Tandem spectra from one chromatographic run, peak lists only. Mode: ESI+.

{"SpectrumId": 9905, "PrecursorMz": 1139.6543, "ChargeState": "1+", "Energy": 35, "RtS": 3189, "ms2": [[1121.631,39],[1111.650,2],[1082.361,2],[1081.567,100],[1053.686,4],[1010.619,4],[914.469,1],[879.515,1]]}

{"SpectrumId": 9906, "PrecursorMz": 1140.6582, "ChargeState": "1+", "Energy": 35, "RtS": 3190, "ms2": [[1122.643,46],[1121.592,36],[1112.730,3],[1111.629,3],[1082.658,99],[1081.656,100],[1054.737,4],[1053.569,3],[1011.607,4],[1010.546,4],[915.686,1],[914.497,1],[897.472,1]]}

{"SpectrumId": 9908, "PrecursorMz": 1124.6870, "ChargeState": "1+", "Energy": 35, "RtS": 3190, "ms2": [[1106.651,21],[1105.696,24],[1096.758,3],[1095.677,4],[1066.673,93],[1065.669,100],[1062.584,1],[1038.667,4],[1037.648,4],[995.732,5],[994.613,8],[899.594,1],[898.525,2],[864.447,2],[863.418,2]]}

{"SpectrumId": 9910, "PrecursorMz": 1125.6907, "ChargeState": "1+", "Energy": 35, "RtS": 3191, "ms2": [[1107.734,25],[1106.585,23],[1097.706,4],[1096.644,3],[1067.681,83],[1066.768,100],[1066.066,18],[1063.717,2],[1062.746,2],[1039.639,3],[1038.592,3],[996.642,6],[995.662,8],[994.652,2],[949.785,1],[900.665,1],[899.630,2],[882.353,1],[865.642,2],[864.557,2]]}

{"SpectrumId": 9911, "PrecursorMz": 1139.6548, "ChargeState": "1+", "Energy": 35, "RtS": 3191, "ms2": [[1121.663,40],[1111.608,3],[1082.642,2],[1081.591,100],[1053.752,2],[1010.666,4],[914.632,2]]}

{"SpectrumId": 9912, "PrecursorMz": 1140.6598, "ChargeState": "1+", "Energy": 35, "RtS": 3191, "ms2": [[1122.614,38],[1121.649,31],[1112.755,3],[1111.791,3],[1082.625,100],[1081.607,86],[1054.612,3],[1053.595,2],[1011.665,4],[1010.591,3],[914.493,1],[880.431,1]]}

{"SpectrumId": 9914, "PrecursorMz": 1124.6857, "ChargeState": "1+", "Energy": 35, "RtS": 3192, "ms2": [[1106.654,25],[1105.723,21],[1096.735,4],[1095.620,3],[1067.646,1],[1066.661,100],[1065.695,97],[1062.706,1],[1061.760,1],[1038.681,3],[1037.621,4],[995.594,8],[994.617,7],[949.762,1],[948.792,1],[911.594,1],[899.619,1],[898.593,2],[881.476,1],[864.470,2],[863.505,2]]}

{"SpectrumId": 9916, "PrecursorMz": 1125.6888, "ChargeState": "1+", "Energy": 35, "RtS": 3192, "ms2": [[1107.776,28],[1106.684,22],[1097.703,4],[1096.699,3],[1067.657,100],[1066.756,76],[1066.156,22],[1063.630,1],[1062.599,2],[1039.648,3],[1038.677,3],[1023.765,1],[996.648,5],[995.614,6],[950.649,1],[949.625,1],[900.646,1],[899.534,2],[882.852,1],[865.645,2],[864.639,2]]}

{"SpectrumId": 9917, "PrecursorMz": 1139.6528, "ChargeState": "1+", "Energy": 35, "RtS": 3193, "ms2": [[1121.598,40],[1111.620,3],[1082.589,1],[1081.588,100],[1053.599,3],[1010.503,4],[914.560,1],[879.551,1]]}

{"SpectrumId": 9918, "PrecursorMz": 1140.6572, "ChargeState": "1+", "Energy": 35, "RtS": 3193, "ms2": [[1122.647,33],[1121.632,37],[1112.750,2],[1111.669,3],[1082.655,76],[1081.643,100],[1054.684,2],[1053.663,3],[1011.595,3],[1010.522,4],[914.611,1]]}

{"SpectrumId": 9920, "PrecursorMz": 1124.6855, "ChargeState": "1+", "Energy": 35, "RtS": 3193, "ms2": [[1106.658,26],[1105.658,12],[1096.666,4],[1095.598,2],[1067.828,1],[1066.622,100],[1065.664,57],[1062.749,1],[1038.692,4],[1037.794,2],[995.667,7],[994.575,4],[899.587,1],[864.479,2],[863.629,1]]}

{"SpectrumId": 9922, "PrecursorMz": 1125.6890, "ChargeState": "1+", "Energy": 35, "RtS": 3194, "ms2": [[1107.723,26],[1106.696,24],[1097.695,3],[1096.802,4],[1068.651,1],[1067.665,88],[1066.680,100],[1065.978,12],[1062.719,2],[1039.695,3],[1038.652,4],[996.733,5],[995.726,10],[949.582,2],[899.840,1],[865.478,1],[864.531,2]]}

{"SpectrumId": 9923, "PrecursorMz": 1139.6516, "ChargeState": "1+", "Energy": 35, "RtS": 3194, "ms2": [[1121.657,37],[1111.729,2],[1081.609,100],[1053.573,3],[1010.547,5],[914.652,1]]}

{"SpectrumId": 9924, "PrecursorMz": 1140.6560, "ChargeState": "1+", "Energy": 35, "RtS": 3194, "ms2": [[1122.677,28],[1121.680,36],[1112.671,2],[1111.656,3],[1082.637,73],[1081.654,100],[1054.677,2],[1053.611,2],[1011.604,3],[1010.624,3],[914.624,1],[879.417,2]]}

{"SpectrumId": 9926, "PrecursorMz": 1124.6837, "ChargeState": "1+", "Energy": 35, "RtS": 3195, "ms2": [[1106.644,26],[1105.639,23],[1096.687,3],[1095.659,4],[1066.645,97],[1065.640,100],[1062.768,1],[1061.646,1],[1038.708,4],[1037.701,4],[995.602,7],[994.560,8],[949.581,1],[899.588,2],[898.570,2],[864.469,2],[863.557,2]]}

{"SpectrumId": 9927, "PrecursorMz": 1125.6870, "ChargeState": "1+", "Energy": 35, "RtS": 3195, "ms2": [[1107.660,18],[1106.664,21],[1097.656,4],[1096.638,3],[1067.646,78],[1066.643,100],[1063.852,1],[1062.733,1],[1039.661,3],[1038.629,3],[996.622,5],[995.710,6],[994.925,2],[949.671,2],[899.444,1],[865.615,2],[864.531,2]]}

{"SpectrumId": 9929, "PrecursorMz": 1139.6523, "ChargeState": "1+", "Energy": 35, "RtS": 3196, "ms2": [[1121.636,35],[1120.986,2],[1111.594,2],[1082.624,2],[1081.598,100],[1053.578,3],[1010.654,4],[914.515,1],[879.487,1]]}

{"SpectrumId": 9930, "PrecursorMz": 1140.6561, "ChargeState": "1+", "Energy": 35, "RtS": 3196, "ms2": [[1122.625,37],[1121.668,32],[1112.698,3],[1111.632,2],[1083.339,1],[1082.605,100],[1081.617,83],[1054.711,2],[1053.536,2],[1011.570,3],[1010.576,4],[915.452,1]]}

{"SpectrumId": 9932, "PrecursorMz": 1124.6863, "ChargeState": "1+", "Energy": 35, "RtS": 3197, "ms2": [[1106.628,24],[1105.663,17],[1096.678,4],[1095.623,3],[1067.612,1],[1066.619,100],[1065.656,74],[1062.735,2],[1061.701,1],[1038.635,3],[1037.643,2],[995.613,7],[994.592,6],[967.133,1],[948.620,1],[899.587,1],[898.567,1],[881.410,1],[864.535,1],[863.531,2],[768.488,1]]}

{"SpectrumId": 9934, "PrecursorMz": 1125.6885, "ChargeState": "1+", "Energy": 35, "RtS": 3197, "ms2": [[1107.662,29],[1106.667,15],[1097.822,4],[1096.767,3],[1068.647,1],[1067.623,100],[1066.638,71],[1065.771,7],[1063.748,2],[1062.833,1],[1039.770,3],[1038.617,4],[996.776,6],[995.580,5],[949.615,1],[899.405,3],[865.512,2],[864.563,2],[863.830,1]]}

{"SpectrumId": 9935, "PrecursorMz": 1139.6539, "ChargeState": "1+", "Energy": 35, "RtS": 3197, "ms2": [[1121.585,41],[1111.634,3],[1082.709,2],[1081.617,100],[1081.007,8],[1053.672,3],[1010.572,4],[914.596,1]]}

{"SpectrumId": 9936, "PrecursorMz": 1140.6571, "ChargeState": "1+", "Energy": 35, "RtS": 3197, "ms2": [[1122.619,40],[1121.666,34],[1112.702,3],[1111.635,3],[1082.664,100],[1081.634,90],[1054.672,3],[1053.639,2],[1011.715,4],[1010.646,3],[915.610,1],[914.490,1]]}

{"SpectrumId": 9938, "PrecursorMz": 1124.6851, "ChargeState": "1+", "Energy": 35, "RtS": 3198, "ms2": [[1106.654,19],[1105.665,23],[1096.784,3],[1095.667,4],[1066.637,78],[1065.665,100],[1062.809,1],[1061.736,1],[1038.669,3],[1037.630,3],[995.682,5],[994.628,7],[948.620,1],[899.645,1],[898.641,2],[864.534,2],[863.578,3]]}

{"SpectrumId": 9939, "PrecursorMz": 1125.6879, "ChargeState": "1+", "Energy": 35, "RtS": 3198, "ms2": [[1107.682,14],[1106.700,22],[1097.815,2],[1096.737,4],[1067.658,55],[1066.614,100],[1062.555,1],[1039.644,2],[1038.616,4],[996.663,4],[995.626,6],[994.598,1],[949.687,1],[899.609,2],[864.565,2]]}

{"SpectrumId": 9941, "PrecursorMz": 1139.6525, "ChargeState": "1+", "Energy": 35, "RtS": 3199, "ms2": [[1121.589,37],[1111.650,3],[1082.516,2],[1081.575,100],[1053.606,2],[1010.494,4],[914.553,1]]}

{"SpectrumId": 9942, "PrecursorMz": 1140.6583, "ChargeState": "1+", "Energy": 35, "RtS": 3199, "ms2": [[1122.665,38],[1121.674,34],[1112.784,2],[1111.649,3],[1082.645,100],[1081.654,92],[1054.726,3],[1053.689,2],[1011.526,3],[1010.562,4],[915.661,1],[914.591,1]]}

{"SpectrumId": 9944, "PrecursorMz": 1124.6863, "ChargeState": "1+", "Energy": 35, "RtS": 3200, "ms2": [[1106.749,24],[1105.711,23],[1096.660,5],[1095.615,4],[1067.580,1],[1066.658,89],[1065.704,100],[1062.657,2],[1061.576,1],[1038.610,3],[1037.669,3],[995.603,6],[994.640,7],[949.712,1],[899.660,1],[898.713,1],[864.584,2],[863.568,2]]}

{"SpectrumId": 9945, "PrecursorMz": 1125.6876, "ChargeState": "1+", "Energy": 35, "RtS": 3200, "ms2": [[1107.677,25],[1106.660,15],[1097.676,4],[1096.644,3],[1067.661,100],[1066.636,81],[1063.750,2],[1062.776,1],[1039.751,3],[1038.855,3],[996.697,7],[995.591,6],[949.623,1],[899.710,1],[865.474,2],[864.423,2]]}

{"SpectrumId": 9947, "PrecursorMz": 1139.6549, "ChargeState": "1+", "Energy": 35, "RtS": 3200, "ms2": [[1121.593,41],[1111.737,3],[1082.728,1],[1081.546,100],[1053.570,3],[1010.740,3],[914.442,1]]}

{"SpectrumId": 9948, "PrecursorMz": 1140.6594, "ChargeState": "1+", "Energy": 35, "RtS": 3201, "ms2": [[1122.639,40],[1121.686,33],[1112.734,3],[1111.626,2],[1082.640,100],[1081.684,94],[1054.659,2],[1053.676,3],[1011.692,5],[1010.678,4],[915.612,1],[914.608,1],[879.368,1]]}

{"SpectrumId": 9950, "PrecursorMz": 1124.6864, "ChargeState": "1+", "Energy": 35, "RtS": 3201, "ms2": [[1106.622,28],[1105.658,19],[1096.658,5],[1095.586,3],[1067.515,1],[1066.649,100],[1065.674,84],[1062.833,2],[1061.645,2],[1038.662,5],[1037.670,3],[995.610,7],[994.587,6],[948.750,1],[899.652,2],[898.607,2],[864.530,2],[863.482,2]]}

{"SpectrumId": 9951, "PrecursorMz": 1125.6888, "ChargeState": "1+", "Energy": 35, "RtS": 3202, "ms2": [[1107.671,16],[1106.645,22],[1097.729,2],[1096.637,5],[1067.631,53],[1066.597,100],[1039.595,2],[1038.693,4],[996.645,3],[995.615,6],[899.597,1],[864.567,2]]}

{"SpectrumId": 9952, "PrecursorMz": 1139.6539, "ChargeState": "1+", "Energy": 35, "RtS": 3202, "ms2": [[1121.655,39],[1111.639,3],[1082.567,1],[1081.616,100],[1053.656,3],[1010.533,4],[914.586,1]]}

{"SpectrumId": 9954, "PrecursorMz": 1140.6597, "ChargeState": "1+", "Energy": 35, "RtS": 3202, "ms2": [[1122.613,36],[1121.618,40],[1112.627,2],[1111.660,3],[1082.642,84],[1081.635,100],[1077.709,1],[1054.625,2],[1053.561,3],[1011.561,3],[1010.604,4],[914.546,1],[879.500,1]]}

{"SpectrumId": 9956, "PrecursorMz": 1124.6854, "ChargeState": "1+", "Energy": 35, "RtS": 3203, "ms2": [[1106.662,24],[1105.663,20],[1096.683,4],[1095.623,3],[1067.578,1],[1066.672,100],[1065.701,83],[1062.846,2],[1061.675,1],[1038.713,4],[1037.755,3],[995.621,7],[994.563,6],[949.582,1],[899.670,2],[898.544,2],[864.560,2],[863.460,3]]}

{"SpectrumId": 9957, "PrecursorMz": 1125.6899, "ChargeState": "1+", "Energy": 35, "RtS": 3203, "ms2": [[1107.672,18],[1106.701,21],[1106.059,2],[1097.712,2],[1096.634,3],[1067.636,65],[1066.628,100],[1063.614,1],[1062.665,1],[1039.724,2],[1038.548,3],[996.677,4],[995.656,7],[994.924,2],[899.596,1],[898.950,1],[864.687,2]]}

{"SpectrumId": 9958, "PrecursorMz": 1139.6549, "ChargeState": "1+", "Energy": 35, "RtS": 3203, "ms2": [[1121.627,39],[1111.734,3],[1082.571,1],[1081.592,100],[1053.531,3],[1010.760,4],[914.559,1]]}

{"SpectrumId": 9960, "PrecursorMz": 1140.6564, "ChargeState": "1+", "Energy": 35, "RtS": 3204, "ms2": [[1122.634,39],[1121.617,35],[1112.694,4],[1111.591,3],[1082.622,100],[1081.611,97],[1054.564,3],[1053.627,2],[1011.561,5],[1010.619,4],[915.691,1],[914.441,2],[879.471,2]]}

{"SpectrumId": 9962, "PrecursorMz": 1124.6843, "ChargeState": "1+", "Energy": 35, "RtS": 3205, "ms2": [[1106.681,23],[1105.697,18],[1096.760,3],[1095.590,3],[1067.653,1],[1066.640,100],[1065.625,78],[1062.797,2],[1061.555,1],[1038.784,4],[1037.630,3],[995.678,4],[994.540,8],[966.636,1],[948.885,1],[899.656,1],[898.514,2],[864.529,2],[863.487,2]]}

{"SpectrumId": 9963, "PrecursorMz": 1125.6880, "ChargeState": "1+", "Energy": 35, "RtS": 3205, "ms2": [[1107.665,15],[1106.674,23],[1097.784,2],[1096.647,4],[1067.650,54],[1066.589,100],[1063.681,1],[1062.677,2],[1039.637,2],[1038.665,3],[996.639,4],[995.710,6],[994.923,2],[899.596,2],[864.546,2]]}

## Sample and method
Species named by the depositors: Brassica oleracea var. capitata
MS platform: LTQ-FT (Thermo Fisher Scientific)
Run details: organism: Brassica oleracea var. capitata; cultivar: Satsukiou; tissue: leaf
Study: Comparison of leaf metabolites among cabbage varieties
